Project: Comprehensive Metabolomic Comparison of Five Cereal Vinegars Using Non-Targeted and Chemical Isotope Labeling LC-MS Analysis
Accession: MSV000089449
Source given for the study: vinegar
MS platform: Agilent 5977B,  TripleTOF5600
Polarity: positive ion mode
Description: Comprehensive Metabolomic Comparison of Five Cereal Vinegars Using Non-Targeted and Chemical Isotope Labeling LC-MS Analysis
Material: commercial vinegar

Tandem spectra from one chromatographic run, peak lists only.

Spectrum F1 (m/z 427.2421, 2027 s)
427.238 | 100; 336.340 | 8; 336.328 | 51; 319.300 | 12;
315.142 | 8; 315.118 | 31; 301.147 | 4; 111.048 | 5

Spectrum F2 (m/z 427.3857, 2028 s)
319.295 | 100; 301.137 | 8; 167.107 | 6

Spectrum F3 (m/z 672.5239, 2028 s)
672.516 | 100; 655.516 | 3; 459.282 | 59; 415.244 | 5;
353.218 | 2; 265.157 | 3; 221.134 | 4; 177.111 | 9;
133.087 | 10; 89.061 | 5

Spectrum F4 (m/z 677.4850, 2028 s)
677.601 | 10; 677.572 | 18; 677.483 | 100; 677.425 | 15

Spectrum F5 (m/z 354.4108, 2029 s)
319.299 | 60; 175.151 | 36; 147.114 | 25; 137.134 | 32;
105.074 | 7; 69.074 | 6; 67.053 | 55; 57.075 | 15;
55.057 | 100

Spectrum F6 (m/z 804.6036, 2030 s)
804.598 | 100; 787.453 | 7; 591.376 | 14; 309.181 | 4;
133.085 | 11

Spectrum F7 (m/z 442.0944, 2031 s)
442.088 | 100; 413.086 | 5; 386.121 | 11; 385.110 | 3;
357.104 | 7

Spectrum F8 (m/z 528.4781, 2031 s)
283.270 | 100; 227.202 | 22; 146.093 | 18

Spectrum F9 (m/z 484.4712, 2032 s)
484.472 | 100; 284.293 | 3; 283.261 | 26; 256.261 | 18;
255.231 | 21; 246.242 | 2; 228.229 | 16; 227.196 | 4;
102.094 | 1; 88.075 | 1

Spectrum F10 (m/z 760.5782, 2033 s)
760.580 | 100; 547.324 | 50; 281.056 | 8; 281.039 | 17;
133.081 | 15; 105.069 | 5; 89.059 | 9

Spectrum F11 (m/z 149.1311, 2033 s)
121.028 | 12; 93.031 | 5; 65.039 | 100; 57.937 | 8

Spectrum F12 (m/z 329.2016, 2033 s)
174.988 | 11; 129.014 | 3; 98.986 | 100; 80.976 | 27;
77.043 | 5

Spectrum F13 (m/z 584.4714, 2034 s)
584.465 | 100; 371.229 | 94; 327.193 | 8; 221.144 | 7;
177.112 | 22; 133.089 | 20; 89.060 | 18

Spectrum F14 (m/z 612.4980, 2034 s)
357.072 | 100; 357.047 | 15; 356.078 | 23; 355.074 | 31;
281.056 | 33; 268.993 | 24; 223.090 | 22; 222.084 | 18;
221.083 | 16; 73.048 | 14

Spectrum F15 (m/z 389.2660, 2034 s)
372.102 | 17; 356.072 | 100; 281.049 | 11; 268.001 | 80;
267.009 | 57; 249.990 | 24; 207.037 | 9; 149.028 | 37;
74.051 | 21; 73.049 | 42

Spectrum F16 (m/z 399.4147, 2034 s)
354.338 | 100; 336.316 | 73; 201.168 | 28; 175.018 | 26;
129.053 | 15; 111.045 | 28; 105.070 | 10; 95.083 | 49;
83.090 | 18; 55.060 | 10

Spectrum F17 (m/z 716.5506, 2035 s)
716.542 | 100; 503.325 | 5; 503.300 | 54; 425.333 | 9;
177.119 | 9; 133.086 | 24; 89.054 | 6

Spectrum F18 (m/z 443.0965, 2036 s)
443.097 | 100; 385.179 | 13

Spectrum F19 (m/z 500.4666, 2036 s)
500.472 | 45; 283.267 | 77; 255.235 | 100; 227.200 | 23

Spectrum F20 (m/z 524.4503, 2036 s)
524.445 | 100; 442.828 | 5; 283.177 | 41; 283.166 | 8;
269.247 | 15; 184.889 | 9; 177.118 | 6; 133.091 | 8;
133.081 | 5

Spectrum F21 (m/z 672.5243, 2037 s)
672.521 | 100; 655.473 | 2; 459.284 | 53; 459.255 | 9;
415.261 | 3; 309.196 | 9; 221.139 | 5; 177.111 | 9;
133.085 | 16; 89.061 | 9

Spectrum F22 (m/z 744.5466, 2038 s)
744.546 | 100; 709.562 | 3; 681.579 | 6; 269.244 | 16;
255.229 | 28

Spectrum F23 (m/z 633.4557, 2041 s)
633.485 | 50; 633.450 | 100; 633.419 | 4; 633.386 | 16

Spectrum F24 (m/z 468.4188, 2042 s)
468.418 | 100; 230.256 | 8; 107.085 | 4; 89.061 | 10

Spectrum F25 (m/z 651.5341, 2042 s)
651.543 | 100; 237.204 | 6; 177.159 | 8; 101.044 | 2;
70.063 | 8

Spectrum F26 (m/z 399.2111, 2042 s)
399.207 | 100; 184.890 | 8; 101.063 | 4; 95.086 | 6;
81.068 | 2; 57.074 | 7

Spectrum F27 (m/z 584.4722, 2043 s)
567.464 | 4; 567.422 | 14; 371.232 | 100; 353.216 | 9;
177.118 | 12; 177.103 | 4; 133.096 | 3; 133.084 | 27;
89.060 | 17

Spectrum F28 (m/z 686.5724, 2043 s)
669.556 | 17; 651.557 | 29; 651.526 | 90; 551.501 | 30;
431.091 | 12; 429.086 | 11; 413.311 | 100; 313.267 | 17;
223.080 | 10; 157.063 | 19

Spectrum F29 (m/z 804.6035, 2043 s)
804.614 | 100; 311.305 | 4; 133.084 | 5

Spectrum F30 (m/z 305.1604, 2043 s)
259.082 | 75; 213.236 | 17; 92.056 | 22; 91.054 | 100
